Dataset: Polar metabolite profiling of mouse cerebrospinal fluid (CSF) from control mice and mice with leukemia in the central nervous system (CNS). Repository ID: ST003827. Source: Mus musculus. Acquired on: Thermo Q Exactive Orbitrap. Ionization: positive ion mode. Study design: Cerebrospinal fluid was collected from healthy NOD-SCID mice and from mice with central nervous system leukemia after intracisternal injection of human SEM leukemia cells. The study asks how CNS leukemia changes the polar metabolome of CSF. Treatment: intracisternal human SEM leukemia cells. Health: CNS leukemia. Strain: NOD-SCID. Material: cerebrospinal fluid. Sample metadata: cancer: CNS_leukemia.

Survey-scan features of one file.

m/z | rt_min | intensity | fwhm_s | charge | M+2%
549.867 | 17.24 | 9.9e5 | 29 | - | -
594.802 | 17.24 | 9.5e5 | 29 | - | -
674.836 | 17.24 | 9.3e5 | 22 | - | -
601.845 | 17.24 | 9.2e5 | 19 | - | -
823.293 | 17.24 | 8.5e5 | 30 | 2 | -
854.292 | 17.24 | 7.3e5 | 22 | 2 | -
488.868 | 17.24 | 6.5e5 | 33 | - | -
803.283 | 17.24 | 6.3e5 | 24 | - | -
728.320 | 17.24 | 5.9e5 | 29 | 2 | -
876.774 | 17.24 | 5.7e5 | 14 | - | -
761.292 | 17.24 | 5.5e5 | 25 | - | -
380.848 | 17.24 | 5.3e5 | 27 | - | -
822.741 | 17.24 | 5.0e5 | 21 | - | -
168.938 | 17.24 | 4.9e5 | 27 | - | -
784.742 | 17.24 | 4.9e5 | 16 | - | -
801.311 | 17.24 | 4.8e5 | 27 | - | -
845.775 | 17.24 | 4.3e5 | 21 | - | -
655.329 | 17.24 | 4.0e5 | 17 | - | -
666.320 | 17.24 | 3.8e5 | 29 | - | -
234.822 | 17.24 | 3.7e5 | 40 | - | -
128.968 | 17.24 | 3.6e5 | 46 | - | -
955.685 | 17.24 | 3.4e5 | 14 | - | -
477.844 | 17.24 | 3.2e5 | 14 | - | -
949.265 | 17.24 | 3.2e5 | 24 | - | -
77.642 | 17.24 | 3.0e5 | 30 | - | -
72.757 | 17.24 | 2.9e5 | 33 | - | -
814.774 | 17.24 | 2.9e5 | 14 | - | -
80.085 | 17.24 | 2.7e5 | 24 | - | -
70.753 | 17.24 | 2.7e5 | 33 | - | -
86.973 | 17.24 | 2.3e5 | 25 | - | -
84.969 | 17.24 | 1.7e5 | 17 | - | -
381.877 | 17.26 | 2.4e6 | 33 | - | -
707.809 | 17.26 | 2.2e6 | 27 | - | -
778.828 | 17.26 | 2.1e6 | 33 | 1 | -
541.818 | 17.26 | 1.6e6 | 24 | - | -
128.914 | 17.26 | 1.4e6 | 17 | - | -
581.836 | 17.26 | 1.3e6 | 25 | - | -
645.809 | 17.26 | 1.0e6 | 24 | - | -
302.904 | 17.26 | 9.1e5 | 33 | - | -
926.783 | 17.26 | 8.2e5 | 19 | - | -
939.746 | 17.26 | 7.9e5 | 21 | - | -
866.722 | 17.26 | 7.2e5 | 27 | - | -
539.845 | 17.26 | 7.2e5 | 24 | - | -
877.746 | 17.26 | 6.9e5 | 25 | - | -
721.776 | 17.26 | 6.5e5 | 22 | 1 | -
919.737 | 17.26 | 5.8e5 | 22 | - | -
678.813 | 17.26 | 5.8e5 | 27 | - | -
381.903 | 17.26 | 5.0e5 | 36 | - | -
532.832 | 17.26 | 5.0e5 | 33 | - | -
899.727 | 17.26 | 4.4e5 | 29 | - | -
890.709 | 17.26 | 4.0e5 | 16 | - | -
590.853 | 17.26 | 3.7e5 | 14 | - | -
970.745 | 17.26 | 3.6e5 | 19 | - | -
635.319 | 17.26 | 3.1e5 | 25 | - | -
73.195 | 17.26 | 3.0e5 | 30 | - | -
79.646 | 17.26 | 2.9e5 | 32 | - | -
91.419 | 17.26 | 2.8e5 | 27 | - | -
91.697 | 17.26 | 2.7e5 | 40 | - | -
82.089 | 17.26 | 2.7e5 | 25 | - | -
644.337 | 17.26 | 2.5e5 | 17 | - | -
696.818 | 17.29 | 2.1e6 | 25 | 1 | -
802.782 | 17.29 | 2.1e6 | 24 | - | -
685.827 | 17.29 | 1.8e6 | 32 | 1 | -
848.718 | 17.29 | 1.5e6 | 25 | - | -
612.836 | 17.29 | 1.4e6 | 27 | - | -
106.971 | 17.29 | 1.4e6 | 38 | - | -
870.700 | 17.29 | 1.3e6 | 27 | - | -
643.836 | 17.29 | 1.3e6 | 25 | - | -
550.836 | 17.29 | 1.2e6 | 6 | - | -
948.763 | 17.29 | 1.2e6 | 22 | - | -
605.790 | 17.29 | 1.2e6 | 27 | - | -
990.756 | 17.29 | 1.2e6 | 33 | - | -
561.826 | 17.29 | 1.1e6 | 17 | - | -
625.786 | 17.29 | 9.6e5 | 19 | - | -
531.831 | 17.29 | 8.5e5 | 21 | - | -
499.826 | 17.29 | 8.4e5 | 22 | - | -
946.791 | 17.29 | 8.3e5 | 29 | - | -
979.765 | 17.29 | 7.1e5 | 13 | - | -
497.855 | 17.29 | 5.4e5 | 10 | - | -
856.265 | 17.29 | 5.3e5 | 14 | - | -
234.933 | 17.29 | 5.0e5 | 33 | - | -
75.200 | 17.29 | 3.9e5 | 32 | - | -
817.718 | 17.29 | 3.5e5 | 21 | - | -
789.818 | 17.29 | 3.1e5 | 11 | - | -
868.727 | 17.29 | 3.1e5 | 24 | - | -
382.904 | 17.29 | 3.1e5 | 22 | - | -
613.337 | 17.29 | 2.8e5 | 19 | - | -
91.421 | 17.29 | 2.7e5 | 27 | - | -
88.977 | 17.29 | 2.7e5 | 24 | - | -
88.978 | 17.29 | 2.6e5 | 29 | - | -
86.974 | 17.29 | 2.0e5 | 19 | - | -
292.920 | 17.29 | 1.6e5 | 27 | - | -
895.783 | 17.32 | 2.0e6 | 29 | - | -
634.818 | 17.32 | 1.6e6 | 25 | - | -
771.782 | 17.32 | 1.6e6 | 25 | - | -
358.917 | 17.32 | 1.5e6 | 36 | - | -
487.841 | 17.32 | 1.4e6 | 33 | - | -
842.800 | 17.32 | 1.4e6 | 29 | - | -
758.818 | 17.32 | 1.3e6 | 29 | - | -
234.927 | 17.32 | 1.2e6 | 36 | - | -
